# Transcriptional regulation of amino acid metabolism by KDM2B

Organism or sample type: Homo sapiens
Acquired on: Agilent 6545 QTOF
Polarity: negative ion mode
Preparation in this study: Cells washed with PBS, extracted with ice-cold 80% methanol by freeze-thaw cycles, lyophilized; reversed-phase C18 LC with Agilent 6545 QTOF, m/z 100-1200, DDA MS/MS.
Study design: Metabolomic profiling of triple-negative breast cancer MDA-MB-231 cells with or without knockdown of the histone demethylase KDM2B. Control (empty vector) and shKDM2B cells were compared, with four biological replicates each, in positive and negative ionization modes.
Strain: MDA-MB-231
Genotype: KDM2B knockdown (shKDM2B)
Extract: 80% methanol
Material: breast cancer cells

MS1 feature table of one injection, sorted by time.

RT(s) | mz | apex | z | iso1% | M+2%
1066 | 447.027 | 4.8e4 | - | - | -
1066 | 397.011 | 3.5e4 | - | - | -
1068 | 313.012 | 3.4e4 | - | - | -
1069 | 327.254 | 3.5e4 | - | - | -
1069 | 303.008 | 4.0e4 | - | - | -
1070 | 333.081 | 6.4e4 | - | - | -
1070 | 571.419 | 5.6e4 | - | - | -
1070 | 613.364 | 5.4e4 | - | - | -
1070 | 449.006 | 3.9e4 | - | - | -
1070 | 537.386 | 1.5e5 | - | - | -
1071 | 128.996 | 4.8e4 | - | - | -
1072 | 445.032 | 3.7e4 | - | - | -
1072 | 393.018 | 3.7e4 | - | - | -
1072 | 804.578 | 9.9e4 | - | - | -
1072 | 335.190 | 3.9e4 | - | - | -
1072 | 393.268 | 3.5e4 | - | - | -
1073 | 417.341 | 2.6e5 | - | - | -
1073 | 637.588 | 2.3e5 | 1 | 47 | -
1073 | 102.955 | 1.2e5 | - | - | -
1073 | 467.015 | 4.0e4 | - | - | -
1073 | 295.060 | 3.5e4 | - | - | -
1074 | 367.216 | 6.2e4 | - | - | -
1074 | 400.343 | 4.7e4 | - | - | -
1074 | 343.249 | 3.9e4 | - | - | -
1074 | 397.011 | 3.8e4 | - | - | -
1075 | 417.017 | 3.8e4 | - | - | -
1076 | 385.011 | 4.4e4 | - | - | -
1076 | 391.252 | 7.4e4 | - | - | -
1076 | 571.497 | 7.2e4 | 1 | 41 | 37
1076 | 199.804 | 6.2e4 | - | - | -
1076 | 627.561 | 3.6e4 | - | - | -
1077 | 630.442 | 4.8e4 | - | - | -
1078 | 161.023 | 4.4e4 | - | - | -
1080 | 473.283 | 3.5e5 | 1 | 33 | 7
1080 | 553.495 | 5.7e4 | 1 | 45 | -
1081 | 495.318 | 5.8e4 | - | - | -
1081 | 627.379 | 4.6e4 | - | - | -
1081 | 417.017 | 4.1e4 | - | - | -
1081 | 381.337 | 4.1e4 | - | - | -
1082 | 458.375 | 2.6e5 | 1 | 14 | -
1082 | 551.403 | 5.5e4 | - | - | -
1082 | 401.310 | 5.2e4 | - | - | -
1082 | 479.033 | 3.8e4 | - | - | -
1082 | 533.042 | 3.5e4 | - | - | -
1082 | 393.172 | 7.0e4 | 1 | 27 | -
1082 | 303.008 | 4.6e4 | - | - | -
1082 | 367.265 | 4.6e4 | - | - | -
1083 | 489.363 | 9.2e4 | - | - | -
1083 | 385.315 | 8.9e4 | 1 | 29 | -
1083 | 418.344 | 7.6e4 | - | - | -
1083 | 431.319 | 7.1e4 | - | - | -
1083 | 538.385 | 5.3e4 | - | - | -
1083 | 363.028 | 4.1e4 | - | - | -
1083 | 550.404 | 2.2e5 | - | - | -
1083 | 475.021 | 3.7e4 | - | - | -
1083 | 467.015 | 3.5e4 | - | - | -
1084 | 146.030 | 4.8e4 | - | - | -
1084 | 417.000 | 3.6e4 | - | - | -
1084 | 399.276 | 6.7e4 | 1 | 35 | -
1085 | 285.244 | 1.8e5 | 1 | 20 | -
1086 | 613.364 | 5.8e4 | - | - | -
1086 | 509.334 | 4.9e4 | - | - | -
1086 | 539.372 | 3.5e4 | - | - | -
1086 | 529.031 | 3.5e4 | - | - | -
1087 | 146.011 | 4.5e4 | - | - | -
1087 | 411.243 | 3.6e4 | - | - | -
1087 | 551.399 | 4.0e4 | - | - | -
1088 | 525.357 | 8.4e4 | - | - | -
1088 | 273.127 | 4.1e4 | - | - | -
1088 | 397.011 | 3.5e4 | - | - | -
1089 | 355.286 | 5.5e4 | - | - | -
1090 | 180.972 | 8.2e4 | - | - | -
1091 | 116.999 | 1.1e5 | - | - | -
1091 | 333.018 | 5.7e4 | - | - | -
1091 | 201.022 | 3.8e4 | - | - | -
1091 | 449.006 | 3.6e4 | - | - | -
1091 | 527.354 | 3.5e4 | - | - | -
1092 | 435.211 | 1.2e5 | 1 | 31 | -
1092 | 173.023 | 8.1e4 | - | - | -
1092 | 331.022 | 5.0e4 | - | - | -
1092 | 587.432 | 4.3e4 | - | - | -
1093 | 303.056 | 5.0e4 | - | - | -
1094 | 367.246 | 4.8e4 | - | - | -
1094 | 501.037 | 4.2e4 | - | - | -
1094 | 200.997 | 3.6e4 | - | - | -
1094 | 397.011 | 3.6e4 | - | - | -
1094 | 335.236 | 3.5e4 | - | - | -
1095 | 610.561 | 1.7e5 | 1 | 22 | -
1095 | 152.996 | 6.8e4 | - | - | -
1095 | 371.015 | 4.3e4 | - | - | -
1095 | 565.012 | 3.4e4 | - | - | -
1095 | 333.018 | 6.3e4 | - | - | -
1095 | 614.430 | 5.4e4 | - | - | -
1095 | 656.439 | 4.9e4 | - | - | -
1095 | 451.038 | 4.7e4 | - | - | -
1095 | 449.024 | 3.8e4 | - | - | -
1095 | 313.011 | 3.5e4 | - | - | -
1096 | 631.440 | 4.3e4 | - | - | -
1096 | 511.040 | 3.4e4 | - | - | -
1096 | 629.445 | 3.4e4 | - | - | -
1097 | 128.996 | 5.7e4 | - | - | -
1097 | 405.265 | 5.3e4 | - | - | -
1097 | 615.426 | 4.5e4 | - | - | -
1097 | 613.429 | 7.6e4 | - | - | -
1097 | 571.419 | 7.1e4 | - | - | -
1097 | 612.432 | 6.0e4 | - | - | -
1097 | 570.423 | 5.9e4 | - | - | -
1097 | 585.436 | 4.8e4 | - | - | -
1097 | 657.437 | 4.3e4 | 1 | 58 | -
1097 | 427.041 | 3.6e4 | - | - | -
1097 | 110.984 | 3.5e4 | - | - | -
1098 | 501.415 | 2.0e5 | 1 | 30 | -
1098 | 491.387 | 1.0e5 | 1 | 39 | 42
1098 | 599.530 | 6.6e4 | 1 | 33 | -
1098 | 351.252 | 6.0e4 | 1 | 23 | -
1098 | 442.284 | 4.7e4 | - | - | -
1098 | 500.418 | 4.6e4 | - | - | -
1098 | 486.292 | 4.3e4 | - | - | -
1098 | 611.435 | 3.9e4 | - | - | -
1098 | 429.036 | 3.5e4 | - | - | -
1098 | 329.269 | 1.3e5 | 1 | 25 | -
1098 | 480.310 | 9.5e4 | 1 | 27 | -
1098 | 429.194 | 8.4e4 | 1 | 27 | 44
1098 | 483.008 | 4.8e4 | - | - | -
1098 | 495.028 | 4.2e4 | - | - | -
1098 | 472.312 | 3.9e4 | - | - | -
1098 | 403.002 | 3.4e4 | - | - | -
1098 | 193.857 | 3.4e4 | - | - | -
1099 | 443.280 | 7.6e4 | - | - | -
1099 | 389.289 | 4.2e4 | - | - | -
1099 | 579.392 | 3.5e4 | - | - | -
1099 | 345.282 | 1.2e5 | 1 | 20 | -
1099 | 487.287 | 3.9e4 | - | - | -
1100 | 586.437 | 4.3e4 | - | - | -
1101 | 365.024 | 5.3e4 | - | - | -
1101 | 413.222 | 4.9e4 | 1 | 25 | -
1101 | 473.004 | 5.0e4 | - | - | -
1101 | 315.027 | 4.7e4 | - | - | -
1102 | 115.919 | 9.4e4 | - | - | -
1102 | 307.195 | 3.7e4 | - | - | -
1103 | 291.007 | 1.8e5 | - | - | -
1103 | 337.029 | 8.8e4 | - | - | -
1103 | 273.127 | 5.5e4 | - | - | -
1103 | 415.021 | 4.9e4 | - | - | -
1103 | 120.989 | 3.9e4 | - | - | -
1103 | 397.030 | 3.8e4 | - | - | -
1103 | 301.012 | 6.8e4 | - | - | -
1103 | 413.025 | 4.6e4 | - | - | -
1104 | 361.011 | 4.1e4 | - | - | -
1104 | 411.008 | 3.4e4 | - | - | -
1105 | 337.205 | 2.6e5 | 1 | 17 | 40
1105 | 267.010 | 7.1e4 | - | - | -
1105 | 349.013 | 5.8e4 | - | - | -
1105 | 185.006 | 5.8e4 | - | - | -
1105 | 269.006 | 5.6e4 | - | - | -
1105 | 322.059 | 3.7e4 | - | - | -
1105 | 451.003 | 4.9e4 | - | - | -
1105 | 440.999 | 4.4e4 | - | - | -
1106 | 247.059 | 3.2e5 | - | - | -
1106 | 163.039 | 1.1e5 | - | - | -
1106 | 445.032 | 4.6e4 | - | - | -
1106 | 427.021 | 3.9e4 | - | - | -
1107 | 363.028 | 4.0e4 | - | - | -
1108 | 353.004 | 4.9e4 | - | - | -
1108 | 100.932 | 4.5e4 | - | - | -
1108 | 445.011 | 3.4e4 | - | - | -
1109 | 351.009 | 8.4e4 | - | - | -
1109 | 469.029 | 6.2e4 | - | - | -
1109 | 408.992 | 4.6e4 | - | - | -
1109 | 376.985 | 3.7e4 | - | - | -
1109 | 477.038 | 3.6e4 | - | - | -
1109 | 102.004 | 3.4e4 | - | - | -
1110 | 355.020 | 1.2e5 | 1 | 14 | -
1110 | 323.014 | 1.4e5 | - | - | -
1111 | 568.361 | 6.5e4 | 1 | 40 | -
1111 | 381.019 | 5.9e4 | - | - | -
1112 | 242.943 | 9.6e4 | - | - | -
1112 | 379.002 | 3.9e4 | - | - | -
1112 | 278.051 | 1.5e5 | - | - | -
1112 | 160.027 | 6.7e4 | - | - | -
1112 | 449.006 | 4.9e4 | - | - | -
1112 | 121.028 | 3.4e4 | - | - | -
1113 | 241.010 | 2.2e5 | - | - | -
1114 | 373.011 | 1.4e5 | - | - | -
1114 | 279.048 | 9.3e4 | - | - | -
1114 | 170.986 | 7.2e4 | - | - | -
1114 | 431.016 | 5.2e4 | - | - | -
1114 | 283.000 | 5.0e4 | - | - | -
1114 | 92.994 | 1.8e5 | 1 | 5 | -
1114 | 419.033 | 5.7e4 | - | - | -
1115 | 245.066 | 2.5e5 | - | - | -
1115 | 463.023 | 4.8e4 | - | - | -
1115 | 228.990 | 4.3e4 | - | - | -
1115 | 257.006 | 4.2e4 | - | - | -
1115 | 385.010 | 4.1e4 | - | - | -
1115 | 289.073 | 2.6e5 | - | - | -
1115 | 250.057 | 2.6e5 | - | - | -
1115 | 209.003 | 2.1e5 | - | - | -
1115 | 194.988 | 2.0e5 | - | - | -
1115 | 180.988 | 1.1e5 | - | - | -
1115 | 299.016 | 7.0e4 | - | - | -
1115 | 244.069 | 7.0e4 | - | - | -
1115 | 447.027 | 3.7e4 | - | - | -
1115 | 324.993 | 3.7e4 | - | - | -
1116 | 308.043 | 8.3e4 | - | - | -
1116 | 317.007 | 7.5e4 | - | - | -
1116 | 286.997 | 7.0e4 | - | - | -
1116 | 152.999 | 5.7e4 | - | - | -
1116 | 120.989 | 3.6e4 | - | - | -
1117 | 264.037 | 3.1e5 | - | - | -
1117 | 226.994 | 2.4e5 | - | - | -
1117 | 145.028 | 1.8e5 | - | - | -
1117 | 307.194 | 1.7e5 | 1 | 19 | 6
1117 | 207.017 | 1.5e5 | - | - | -
1118 | 144.032 | 1.3e5 | - | - | -
1118 | 364.068 | 6.8e4 | - | - | -
1118 | 172.027 | 1.4e5 | - | - | -
1118 | 110.974 | 7.6e4 | - | - | -
1118 | 146.030 | 6.9e4 | - | - | -
1118 | 363.072 | 6.0e4 | - | - | -
1118 | 399.009 | 6.0e4 | - | - | -
1118 | 417.000 | 4.8e4 | - | - | -
1118 | 154.991 | 4.2e4 | - | - | -
1118 | 384.994 | 3.5e4 | - | - | -
1119 | 291.066 | 2.7e5 | - | - | -
1119 | 162.042 | 9.7e4 | - | - | -
1119 | 288.077 | 8.7e4 | - | - | -
1119 | 416.060 | 4.2e4 | - | - | -
1119 | 344.064 | 4.1e4 | - | - | -
1120 | 230.054 | 2.6e5 | - | - | -
1120 | 318.068 | 1.9e5 | - | - | -
1120 | 333.080 | 1.5e5 | - | - | -
1120 | 165.037 | 1.4e5 | - | - | -
1120 | 367.003 | 6.2e4 | - | - | -
1120 | 274.061 | 3.5e5 | - | - | -
1120 | 335.073 | 1.0e5 | - | - | -
1120 | 347.053 | 4.5e4 | - | - | -
1120 | 266.017 | 3.9e4 | - | - | -
1121 | 334.076 | 1.8e5 | - | - | -
1121 | 223.020 | 1.3e5 | - | - | -
1121 | 295.060 | 8.9e4 | - | - | -
1121 | 164.041 | 8.1e4 | - | - | -
1121 | 285.001 | 7.7e4 | - | - | -
1122 | 163.004 | 1.7e5 | - | - | -
1122 | 192.033 | 2.1e5 | - | - | -
1122 | 187.043 | 1.5e5 | - | - | -
1122 | 160.975 | 1.4e5 | - | - | -
1122 | 294.064 | 1.3e5 | - | - | -
1122 | 201.022 | 1.3e5 | - | - | -
1122 | 346.056 | 1.1e5 | - | - | -
1122 | 251.969 | 8.2e4 | 2 | 30 | -
1122 | 160.026 | 7.4e4 | - | - | -
1122 | 293.069 | 7.3e4 | - | - | -
1122 | 252.967 | 5.6e4 | - | - | -
1122 | 127.000 | 5.4e4 | - | - | -
1122 | 174.828 | 5.2e4 | - | - | -
1123 | 202.019 | 3.2e5 | - | - | -
1123 | 265.033 | 2.7e5 | - | - | -
1123 | 118.035 | 2.5e5 | - | - | -
1123 | 133.010 | 1.5e5 | - | - | -
1123 | 360.072 | 4.2e4 | - | - | -
1123 | 248.581 | 3.8e4 | - | - | -
1124 | 321.057 | 3.4e5 | - | - | -
1124 | 193.030 | 1.8e5 | - | - | -
1124 | 281.045 | 1.7e5 | - | - | -
1125 | 251.054 | 2.2e5 | - | - | -
1125 | 148.027 | 2.0e5 | - | - | -
1125 | 103.023 | 1.3e5 | - | - | -
1125 | 168.835 | 1.3e5 | - | - | -
1125 | 142.990 | 1.1e5 | - | - | -
1125 | 292.031 | 8.6e4 | - | - | -
1125 | 351.048 | 6.2e4 | 1 | 19 | -
1125 | 135.009 | 4.9e4 | - | - | -
1125 | 157.015 | 2.6e5 | - | - | -
1125 | 207.046 | 1.5e5 | - | - | -
1125 | 357.041 | 4.3e4 | - | - | -
1126 | 237.038 | 3.0e5 | - | - | -
1127 | 140.993 | 3.3e5 | - | - | -
1127 | 280.048 | 2.6e5 | - | - | -
1127 | 332.041 | 1.3e5 | - | - | -
1127 | 129.020 | 1.1e5 | - | - | -
1127 | 172.829 | 9.6e4 | - | - | -
1127 | 132.013 | 9.5e4 | - | - | -
1127 | 296.617 | 7.1e4 | - | - | -
1127 | 302.050 | 4.8e4 | - | - | -
1127 | 107.011 | 4.4e4 | - | - | -
1127 | 98.948 | 3.9e4 | - | - | -
1127 | 414.067 | 3.8e4 | - | - | -
1127 | 170.832 | 2.1e5 | - | - | -
1127 | 194.030 | 9.7e4 | - | - | -
1127 | 192.928 | 7.5e4 | - | - | -
1127 | 348.059 | 6.2e4 | - | - | -
1127 | 347.053 | 4.7e4 | - | - | -
1127 | 401.049 | 4.6e4 | - | - | -
1127 | 358.038 | 4.2e4 | - | - | -
1128 | 173.027 | 2.8e5 | - | - | -
1128 | 149.023 | 2.6e5 | - | - | -
1128 | 146.030 | 5.5e4 | - | - | -
1128 | 372.054 | 3.6e4 | - | - | -
1128 | 331.045 | 1.0e5 | - | - | -
1128 | 345.061 | 6.8e4 | - | - | -
1128 | 110.984 | 5.1e4 | - | - | -
1129 | 139.996 | 1.5e5 | - | - | -
1129 | 215.042 | 6.9e4 | - | - | -
1129 | 238.037 | 5.9e4 | - | - | -
1129 | 115.039 | 3.8e4 | - | - | -
1130 | 178.017 | 3.1e5 | - | - | -
1130 | 400.052 | 3.6e4 | - | - | -
1130 | 371.057 | 3.5e4 | - | - | -
1130 | 350.052 | 1.3e5 | - | - | -
1130 | 195.026 | 9.8e4 | - | - | -
1130 | 222.024 | 9.3e4 | - | - | -
1130 | 402.044 | 5.1e4 | - | - | -
1131 | 141.993 | 5.8e4 | - | - | -
1131 | 208.045 | 5.5e4 | - | - | -
1132 | 279.053 | 1.3e5 | - | - | -
1132 | 415.065 | 4.0e4 | - | - | -
1132 | 301.054 | 3.4e4 | - | - | -
1132 | 349.055 | 1.1e5 | - | - | -
1132 | 288.034 | 7.9e4 | - | - | -
1133 | 170.990 | 6.5e4 | - | - | -
1134 | 255.009 | 3.6e4 | - | - | -
1135 | 287.038 | 6.1e4 | - | - | -
1135 | 259.049 | 1.4e5 | - | - | -
1135 | 330.049 | 6.3e4 | - | - | -
1135 | 98.948 | 3.4e4 | - | - | -
1136 | 117.018 | 1.8e5 | - | - | -
1136 | 303.056 | 8.8e4 | - | - | -
1136 | 591.965 | 4.4e4 | - | - | -
1139 | 132.867 | 6.5e4 | - | - | -
1139 | 333.037 | 6.2e4 | - | - | -
1139 | 238.996 | 6.1e4 | - | - | -
1140 | 293.045 | 8.6e4 | - | - | -
1140 | 231.931 | 1.0e5 | - | - | -
1142 | 222.984 | 6.9e4 | - | - | -
1142 | 291.052 | 6.8e4 | - | - | -
1142 | 524.929 | 4.1e4 | - | - | -
1142 | 164.926 | 8.8e4 | - | - | -
1142 | 144.991 | 6.5e4 | - | - | -
1143 | 292.049 | 1.1e5 | - | - | -
1143 | 547.957 | 5.8e4 | - | - | -
1143 | 196.985 | 5.6e4 | - | - | -
1143 | 163.004 | 4.4e4 | - | - | -
1151 | 207.029 | 6.4e4 | - | - | -
1153 | 102.955 | 5.6e4 | - | - | -
1153 | 590.928 | 5.4e4 | - | - | -
1153 | 180.899 | 4.9e4 | - | - | -
1158 | 426.022 | 1.3e5 | 1 | 13 | -
1158 | 247.045 | 5.6e4 | - | - | -
1159 | 173.045 | 4.5e4 | - | - | -
1161 | 101.023 | 8.8e4 | - | - | -
1167 | 402.994 | 5.6e4 | - | - | -
1167 | 202.038 | 3.5e4 | - | - | -
1167 | 442.018 | 5.5e4 | 1 | 14 | -
1168 | 403.555 | 6.4e4 | 1 | 14 | -
1168 | 382.551 | 7.5e4 | - | - | -
1169 | 604.905 | 4.3e4 | - | - | -
1169 | 235.022 | 7.9e4 | - | - | -
1171 | 189.018 | 5.8e4 | - | - | -
1171 | 188.022 | 4.8e4 | - | - | -
1171 | 278.033 | 3.4e4 | - | - | -
1172 | 138.984 | 3.8e4 | - | - | -
1173 | 234.026 | 9.9e4 | - | - | -
1173 | 233.030 | 3.8e4 | - | - | -
1173 | 581.931 | 3.5e4 | 1 | 22 | -
1174 | 190.018 | 6.4e4 | - | - | -
1177 | 206.972 | 3.5e4 | - | - | -
1178 | 209.028 | 4.2e4 | - | - | -
1178 | 163.041 | 1.1e5 | - | - | -
1178 | 221.946 | 6.1e4 | - | - | -
1191 | 567.915 | 1.4e5 | - | - | -
1191 | 506.991 | 5.1e4 | 1 | 32 | -
1193 | 165.020 | 1.3e5 | - | - | -
1195 | 98.954 | 1.3e5 | - | - | -
1195 | 164.024 | 3.5e4 | - | - | -
1200 | 289.058 | 8.4e4 | - | - | -
1200 | 135.009 | 3.9e4 | - | - | -
1202 | 521.984 | 9.2e4 | - | - | -
1203 | 164.024 | 3.6e4 | - | - | -
1222 | 147.010 | 1.2e5 | - | - | -
1244 | 174.008 | 7.2e4 | - | - | -
1245 | 174.045 | 6.9e4 | - | - | -
1246 | 173.025 | 3.8e4 | - | - | -
1254 | 205.052 | 4.7e4 | - | - | -
1264 | 98.954 | 4.2e4 | - | - | -
1273 | 174.008 | 6.6e4 | - | - | -
1273 | 173.025 | 3.8e4 | - | - | -
1275 | 174.045 | 7.3e4 | - | - | -
1289 | 188.906 | 3.7e4 | - | - | -
1304 | 174.045 | 6.9e4 | - | - | -
1323 | 174.045 | 6.4e4 | - | - | -
1329 | 162.985 | 5.3e4 | - | - | -
1333 | 164.926 | 6.8e4 | - | - | -
1357 | 164.926 | 7.0e4 | - | - | -
1367 | 165.020 | 6.8e4 | - | - | -
1377 | 174.008 | 6.0e4 | - | - | -
1409 | 151.021 | 3.5e4 | - | - | -
1436 | 174.045 | 8.1e4 | - | - | -
1462 | 190.997 | 1.3e5 | - | - | -
1467 | 190.997 | 1.2e5 | - | - | -
